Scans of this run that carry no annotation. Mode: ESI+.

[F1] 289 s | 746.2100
296.3226 214
398.2225 176
426.2085 160
446.2959 167
447.9810 114
450.9576 136
532.7341 140
598.2809 129
613.0897 162
666.3214 111
684.2461 210
693.2371 163
699.8068 155
702.2386 544
709.0901 113
710.1673 141
727.9514 999
728.8069 467

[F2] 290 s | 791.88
378.9062 250
391.8347 194
416.8022 219
475.9373 381
548.3061 140
564.7245 244
579.8190 220
603.3353 149
613.9478 166
636.8916 139
728.6310 236
745.7446 262
747.3118 323
748.1650 164
755.5873 335
769.9312 174
773.1819 999
774.1666 931

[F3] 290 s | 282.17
176.1057 51
182.1613 67
183.1121 41
194.1694 36
209.1648 29
212.1839 28
214.1710 32
218.2642 35
220.0713 45
222.0759 302
236.2142 160
237.1236 87
238.1394 109
246.0563 61
252.1991 47
254.1373 39
264.1049 999
265.0705 222

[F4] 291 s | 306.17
95.9723 58
232.0252 72
244.1916 112
246.0804 110
246.9831 47
248.0557 63
256.0086 125
260.0928 255
261.0273 174
262.2745 231
269.9586 106
271.0315 82
274.2053 573
277.2747 48
278.1898 53
287.1598 64
288.1489 999
289.0388 525

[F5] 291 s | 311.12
140.1180 27
247.1676 34
249.0928 83
250.1613 44
251.0399 41
265.0345 217
266.0836 26
267.0443 74
268.1852 23
275.1455 107
276.1096 33
279.0068 40
281.0334 22
281.9052 27
283.0643 45
292.1016 48
293.0474 999
294.1305 147

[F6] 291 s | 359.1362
254.0483 43
296.0886 47
297.1860 40
297.9961 55
299.0469 62
300.0452 37
313.0684 217
314.1115 155
315.1913 155
316.3048 59
323.0550 122
324.0775 69
328.2306 38
329.1447 58
331.2039 96
340.1672 366
341.0086 999
342.0844 460

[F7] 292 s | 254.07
83.9301 75
101.9443 872
130.0519 74
147.8752 73
162.1189 145
178.9885 51
180.0459 299
191.0651 55
194.1599 136
208.0698 172
209.1756 66
210.2404 49
212.0089 57
222.1917 70
226.0714 61
235.1519 568
236.0619 999
237.0343 56

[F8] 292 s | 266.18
150.0862 33
180.1252 66
180.9512 41
192.1548 23
198.0523 87
200.9671 28
202.1164 25
206.1789 63
208.1223 36
220.0331 109
222.0621 87
224.1246 42
230.0575 98
230.9484 27
235.8228 42
238.2368 40
248.0370 999
249.0087 152

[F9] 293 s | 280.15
166.1321 34
178.0710 59
180.0195 45
182.1863 30
208.0941 32
212.1396 147
216.1688 62
218.1248 79
220.0952 83
222.1283 34
234.0818 159
235.2263 79
236.1092 162
238.1820 52
244.0502 110
252.0648 59
262.0215 999
263.0984 202

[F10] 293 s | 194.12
69.8998 37
109.9230 57
111.9241 54
123.9766 43
124.9132 38
134.9807 175
138.1295 85
148.0128 94
148.9635 466
149.9740 67
151.1758 68
152.1732 103
152.9438 98
162.0942 55
165.1150 41
166.1510 221
176.0560 999
177.1103 137

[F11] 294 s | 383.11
277.1723 20
302.9336 45
303.7862 25
309.2216 46
319.1263 53
321.1344 85
323.1427 18
329.0040 22
337.1035 60
338.0113 62
339.2448 77
340.9757 43
347.0612 110
347.9861 39
351.1492 26
364.1652 43
365.0898 999
366.2547 154

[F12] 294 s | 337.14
206.1309 23
223.1872 22
248.9470 27
257.1022 30
275.1043 60
276.2195 61
277.2335 31
278.0444 53
283.1672 25
289.9972 24
291.0990 71
292.1397 61
293.1918 104
301.0004 136
302.0046 29
318.0932 88
319.0648 999
320.0499 210

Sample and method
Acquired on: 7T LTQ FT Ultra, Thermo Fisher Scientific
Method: reverse phase LC, positive ESI, FT-ICR
Run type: pooled QC
Project: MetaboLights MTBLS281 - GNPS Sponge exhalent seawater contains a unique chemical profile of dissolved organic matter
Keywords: Coral reef sea water
